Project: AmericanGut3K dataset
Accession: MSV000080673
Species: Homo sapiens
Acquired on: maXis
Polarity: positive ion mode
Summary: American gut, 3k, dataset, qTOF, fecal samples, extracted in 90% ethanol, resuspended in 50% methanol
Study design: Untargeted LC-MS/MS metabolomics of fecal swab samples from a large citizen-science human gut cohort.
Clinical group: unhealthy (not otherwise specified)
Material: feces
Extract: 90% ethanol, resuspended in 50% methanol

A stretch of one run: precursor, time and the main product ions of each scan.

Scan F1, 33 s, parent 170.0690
strong (>30%): 170.069
medium (5-30%): 89.058 90.063 112.027 113.036 122.038 142.963 148.018 151.095 153.069
weak (<5%): 151.039

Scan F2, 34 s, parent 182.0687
strong (>30%): 159.969 182.067
medium (5-30%): 87.099 94.070 97.968 112.037 113.965 141.958 149.040 154.909 158.055 166.045 167.045 178.993
weak (<5%): 112.976 115.978 140.963 148.049 158.977 165.042 165.073 177.986

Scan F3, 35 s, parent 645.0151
strong (>30%): 164.868 247.092 288.800 295.995 314.091 333.057 354.963 355.843 426.028 429.995 452.801 499.842 502.473 530.234 540.978 555.031 600.847 630.828 641.511

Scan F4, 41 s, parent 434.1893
strong (>30%): 434.184
medium (5-30%): 158.063 166.088 178.134 183.114 201.068 212.090 212.173 223.077 232.114 240.169 254.073 292.041 304.114 305.245 323.159 355.842 395.831 397.083 402.077 405.255 416.173

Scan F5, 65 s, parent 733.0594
strong (>30%): 377.020 540.004 622.025 644.005
medium (5-30%): 207.030 223.047 334.956 368.810 376.707 376.749 386.023 491.999 493.948 496.871 549.932 558.019 563.951 575.933 603.003 641.993 645.003 713.956

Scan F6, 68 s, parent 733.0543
strong (>30%): 130.999 376.746 602.035 622.019 644.011
medium (5-30%): 133.045 224.204 290.930 310.945 340.886 348.003 349.001 377.020 402.953 415.825 422.501 431.294 450.419 582.014 601.773 650.488 688.797

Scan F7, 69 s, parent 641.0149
strong (>30%): 195.028 247.931 248.976 269.986 334.910 455.996 456.853 481.970 506.578 517.993 542.008 548.268 562.022 583.013 602.007 637.888

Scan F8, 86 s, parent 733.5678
strong (>30%): 377.012 622.026
medium (5-30%): 131.001 149.010 167.018 168.971 290.014 332.939 340.007 363.154 393.923 413.970 418.822 455.961 488.983 494.008 540.004 562.020 565.948 639.760 643.996 677.046

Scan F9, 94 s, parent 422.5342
strong (>30%): 116.988 131.002 148.987 149.016 171.949 199.107 206.079 229.919 263.023 283.195 287.937 291.924 318.001 332.094 334.931 376.458 380.836 381.033 383.162 394.813 417.966

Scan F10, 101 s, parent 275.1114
strong (>30%): 275.108
medium (5-30%): 86.004 156.891 171.057 176.825 179.000 182.958 196.917 214.152 231.077 240.987 250.045 250.853 257.186 264.983

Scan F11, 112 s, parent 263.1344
strong (>30%): 261.131 263.137
weak (<5%): 194.069 198.114 199.115 220.126 260.940 261.029

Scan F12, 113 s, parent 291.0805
strong (>30%): 289.088 291.080
medium (5-30%): 115.009 150.115 206.139 208.968 210.953 221.069 223.041 231.081 239.090 247.081 263.081 273.097 289.216
weak (<5%): 187.079 265.097

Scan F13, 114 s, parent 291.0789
strong (>30%): 289.087 291.079
medium (5-30%): 84.083 116.066 159.038 178.999 187.145 195.056 196.058 207.051 222.028 222.076 225.062 231.089 239.068 251.069 253.008 262.049 263.006 265.110 289.189 289.213

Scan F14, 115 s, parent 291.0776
strong (>30%): 289.091 291.081
medium (5-30%): 90.053 195.055 212.958 221.062 231.088 247.086 252.090 255.109 265.093 266.932 289.209
weak (<5%): 181.040 191.179 205.009 205.037 207.053 232.086 233.086 239.824 244.122

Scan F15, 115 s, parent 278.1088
strong (>30%): 276.113
medium (5-30%): 81.064 131.079 136.064 143.087 149.024 150.042 168.817 169.933 191.072 196.071 207.044 215.898 228.910 231.990 236.865 244.963 251.074 251.154 260.091 260.119 278.112

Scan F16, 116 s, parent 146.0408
strong (>30%): 126.044 133.032 146.042
medium (5-30%): 114.967 122.015 124.018 127.073 134.030 142.040 142.989

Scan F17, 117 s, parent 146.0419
strong (>30%): 146.041
medium (5-30%): 111.037 115.002 117.090 118.967 120.028 124.013 126.044 127.075 128.963 133.031 134.026 142.039 143.041

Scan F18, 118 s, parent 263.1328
strong (>30%): 261.131
medium (5-30%): 149.017
weak (<5%): 84.080 149.058 161.030 167.024 170.974 172.074 181.080 184.140 203.109 208.115 208.960 247.087 249.990

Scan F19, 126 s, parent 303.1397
strong (>30%): 303.144
medium (5-30%): 97.051 130.122 158.113 184.912 197.093 217.087 217.114 224.923 245.894 247.089 249.109 259.055 260.100 280.894 301.122 301.215

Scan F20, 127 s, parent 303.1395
strong (>30%): 303.141
medium (5-30%): 127.022 130.081 134.999 154.085 177.025 177.166 186.150 188.145 215.115 243.108 245.128 255.916 262.958 273.100 280.833 301.151
weak (<5%): 141.995

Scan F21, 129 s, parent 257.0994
strong (>30%): 257.100
medium (5-30%): 84.959 86.095 98.985 128.076 133.084 151.107 166.088 230.244 239.152 240.041 251.897
weak (<5%): 111.965 112.029 252.955

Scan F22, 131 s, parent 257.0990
strong (>30%): 257.100
weak (<5%): 89.058 97.100 131.000 140.068 149.010 176.971 177.112 187.022 189.162 205.038 211.110 214.990 221.093 227.011 239.144

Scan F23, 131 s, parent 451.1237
strong (>30%): 451.122
medium (5-30%): 130.073 148.116 209.965 223.112 228.006 235.100 236.947 263.922 307.111 331.167 332.158 335.132 371.174 389.963 413.255 415.172 432.266 434.161 449.149
weak (<5%): 97.025 372.052

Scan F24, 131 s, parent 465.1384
strong (>30%): 465.142
medium (5-30%): 81.067 89.061 93.072 120.988 147.117 156.076 178.051 240.090 288.347 327.125 331.042 354.154 359.202 362.853 378.059 388.886 398.183 417.029 417.193 423.182 430.186

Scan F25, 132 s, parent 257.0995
strong (>30%): 257.100
medium (5-30%): 126.093 130.086 133.085 140.065 171.010 189.124 191.071 199.067 215.116 217.147 239.146 243.928

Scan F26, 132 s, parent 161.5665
strong (>30%): 126.045 139.052 148.054
medium (5-30%): 87.044 100.990 113.031 117.032 118.999 135.048 136.952 140.059 145.018 147.048

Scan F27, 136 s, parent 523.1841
strong (>30%): 523.184
medium (5-30%): 135.099 142.941 223.089 241.086 321.249 354.159 363.140 363.930 370.937 380.995 406.958 407.802 417.203 439.194 478.731 486.200 486.295 491.457 511.329 518.794 521.149

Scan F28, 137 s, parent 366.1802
strong (>30%): 347.167 366.185
medium (5-30%): 189.041 192.069 320.109 332.214 345.813 348.167 349.169
weak (<5%): 108.138 140.982 157.062 163.028 180.040 241.135 242.054 268.125 287.030 302.136 318.927 350.184 351.117

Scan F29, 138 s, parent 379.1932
strong (>30%): 361.149 379.194
medium (5-30%): 300.092 331.315 357.023 377.140 377.203
weak (<5%): 131.004 150.012 154.072 161.982 185.038 209.908 228.197 243.944 246.985 316.853 320.123 331.102 336.965 337.152 364.158

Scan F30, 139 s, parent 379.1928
strong (>30%): 361.145 379.192
medium (5-30%): 109.101 122.094 130.933 149.012 153.000 301.011 303.133 333.105 362.154 377.106 377.146
weak (<5%): 114.091 136.078 261.112 299.061 312.873 315.118 319.969 331.226 377.212

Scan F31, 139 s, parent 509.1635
strong (>30%): 509.163
medium (5-30%): 179.027 236.916 270.060 327.141
weak (<5%): 89.065 143.018 143.041 237.077 277.098 289.001 321.132 344.134 348.051 394.228 424.226 440.039 450.246 458.686 465.973 466.267 477.510

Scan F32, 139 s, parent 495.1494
strong (>30%): 495.147
medium (5-30%): 142.940 239.088 258.036 309.127 353.132 375.202 376.202 435.534 493.131
weak (<5%): 153.037 182.072 211.038 231.216 263.053 312.073 319.159 327.131 347.211 357.034 358.420 449.236

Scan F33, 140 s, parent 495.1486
strong (>30%): 495.147
medium (5-30%): 375.200 434.012
weak (<5%): 114.029 152.001 159.047 171.966 192.883 207.044 238.078 287.148 293.100 301.043 309.131 322.918 378.108 402.048 402.257 453.511 455.110 457.201 493.173

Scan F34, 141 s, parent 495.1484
strong (>30%): 495.150
medium (5-30%): 376.215
weak (<5%): 134.064 147.117 169.022 171.107 180.114 195.062 204.075 227.067 233.089 237.077 281.043 375.139 375.191 381.656 407.044 413.184 434.091 480.194 493.141 493.181

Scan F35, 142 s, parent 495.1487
strong (>30%): 183.079 495.148
medium (5-30%): 90.991 131.970 141.089 149.010 153.031 194.123 195.055 213.116 243.050 243.106 297.026 297.060 299.160 321.075 324.747 357.064 363.175 375.206 443.086 493.207

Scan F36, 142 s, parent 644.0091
strong (>30%): 644.007
medium (5-30%): 159.122 177.112 185.098 241.142 262.041 263.176 299.067 319.117 358.222 386.130 399.663 422.223 439.117 473.899 511.692 521.123 557.159 572.916 588.099 593.245 621.681

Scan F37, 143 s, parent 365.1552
strong (>30%): 363.162 365.157
weak (<5%): 305.159

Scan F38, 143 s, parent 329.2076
strong (>30%): 89.059 133.085 177.112 327.201
medium (5-30%): 90.062 134.088 221.138 239.148 283.173
weak (<5%): 178.116 329.208

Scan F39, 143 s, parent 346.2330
strong (>30%): 89.059 133.085 327.202 328.205
medium (5-30%): 177.112 183.077 221.139 344.227
weak (<5%): 134.089 178.115 239.149 283.175 329.207

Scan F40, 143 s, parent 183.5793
strong (>30%): 139.052 161.065
medium (5-30%): 97.968 113.962 126.043 135.050 145.019 148.055 159.965 163.027 181.035
weak (<5%): 98.966 103.947 122.040 141.959 146.997 148.012 152.061 161.041 165.033 181.160

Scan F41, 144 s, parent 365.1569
strong (>30%): 363.162
medium (5-30%): 305.156 365.159

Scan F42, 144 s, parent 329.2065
strong (>30%): 89.059 133.085 177.111 327.201
medium (5-30%): 90.062 134.088 178.117 221.138 239.149 283.175 329.207

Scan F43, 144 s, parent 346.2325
strong (>30%): 89.059 133.086 327.202
medium (5-30%): 134.089 177.111 221.137 328.204 329.208 344.229
weak (<5%): 183.077 239.149 283.174

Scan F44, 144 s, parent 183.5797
strong (>30%): 126.043 161.066 181.038
medium (5-30%): 97.968 100.990 139.050 141.959 148.032 148.059 159.968 163.027 165.032
weak (<5%): 113.037 113.961 117.979 120.912 145.014 160.023 161.009 175.027 177.040 179.022

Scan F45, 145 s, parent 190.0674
strong (>30%): 161.065 190.068
medium (5-30%): 126.042
weak (<5%): 103.041 114.968 116.016 117.038 122.040 123.111 138.033 139.050 145.863 147.040 148.056 158.970 167.065 168.052 170.053 173.127 177.046 181.038 185.047

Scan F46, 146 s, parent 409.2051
strong (>30%): 391.195 409.206
medium (5-30%): 392.205 406.944 407.188
weak (<5%): 80.056 105.073 165.053 167.084 199.177 201.114 235.023 256.143 267.114 286.876 341.084 348.183 359.243 361.178 367.055 378.184 401.283

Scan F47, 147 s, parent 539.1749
strong (>30%): 539.177
medium (5-30%): 419.228
weak (<5%): 151.031 169.071 194.053 282.083 307.118 323.122 358.107 375.195 420.236 427.083 437.227 439.239 441.257 451.489 492.982 507.560 509.273 523.258 537.145 537.222

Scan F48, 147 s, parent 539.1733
strong (>30%): 539.173
medium (5-30%): 419.222 537.157 537.192
weak (<5%): 103.051 110.073 145.089 188.069 221.136 233.070 315.967 372.089 400.037 413.376 420.230 422.997 437.238 441.988 475.277 536.220 536.278 537.253

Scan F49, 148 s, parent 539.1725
strong (>30%): 539.176
medium (5-30%): 419.227 420.224
weak (<5%): 84.079 95.091 133.081 226.099 257.075 259.100 285.124 306.247 313.794 317.111 325.803 371.233 439.252 443.200 497.258 524.290 536.131 537.172 537.206

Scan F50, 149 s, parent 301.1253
strong (>30%): 301.129
medium (5-30%): 86.095 134.038 283.186
weak (<5%): 81.071 97.065 107.086 175.145 176.961 176.991 184.869 202.079 211.090 218.087 221.150 239.084 254.847 277.096 280.124 283.099 286.008

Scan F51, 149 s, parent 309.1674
strong (>30%): 309.172
medium (5-30%): 87.047 99.043 103.039 133.091 135.115 146.085 149.010 154.053 173.081 182.992 193.063 248.982 266.068 273.211 299.103 307.147

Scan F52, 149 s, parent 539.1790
strong (>30%): 139.082 238.965 251.128 269.175 299.072 299.155 309.158 310.164 325.230 353.060 382.030 419.224 420.228 437.235 467.157 489.136 495.590 499.879 537.194
medium (5-30%): 91.050 361.150 439.248

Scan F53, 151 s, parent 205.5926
strong (>30%): 161.065 183.078
medium (5-30%): 139.053 145.018 148.056 150.037 163.025 174.074 177.043
weak (<5%): 104.032 105.869 113.032 143.000 152.060 185.072 187.032 189.043

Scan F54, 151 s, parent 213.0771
strong (>30%): 147.040 213.076
medium (5-30%): 89.058 90.948 112.017 130.980 134.972 141.044 141.985 143.996 160.048 163.029 169.050 171.115 174.068 179.000 179.068 190.065 191.066 204.019 205.013 207.021

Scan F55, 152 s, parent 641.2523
strong (>30%): 371.227
medium (5-30%): 89.059 133.085 156.011 177.111 271.033 372.231
weak (<5%): 221.139

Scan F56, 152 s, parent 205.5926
strong (>30%): 161.065 183.078
medium (5-30%): 100.990 126.041 139.052 142.998 148.058 163.027 165.032 176.097 181.040 182.071 184.075 189.042
weak (<5%): 108.031 123.014 148.023 155.023 160.052 171.979 177.038 187.960

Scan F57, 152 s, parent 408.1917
strong (>30%): 349.183 408.192
medium (5-30%): 350.185

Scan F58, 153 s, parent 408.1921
strong (>30%): 349.183 408.193
medium (5-30%): 350.188

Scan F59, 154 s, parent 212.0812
strong (>30%): 212.080
medium (5-30%): 84.960 86.092 99.079 115.009 124.075 139.052 140.099 146.041 147.946 148.062 150.088 156.976 161.066 162.062 163.026 168.054 174.077 183.076 190.062 201.916 207.048

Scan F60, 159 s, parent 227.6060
strong (>30%): 161.065 183.077 205.091 207.053
medium (5-30%): 118.999 139.052 145.017 163.029 174.077 181.038 189.043 196.080 225.067
weak (<5%): 152.059 160.057 181.944 184.079 205.041 206.091 207.809
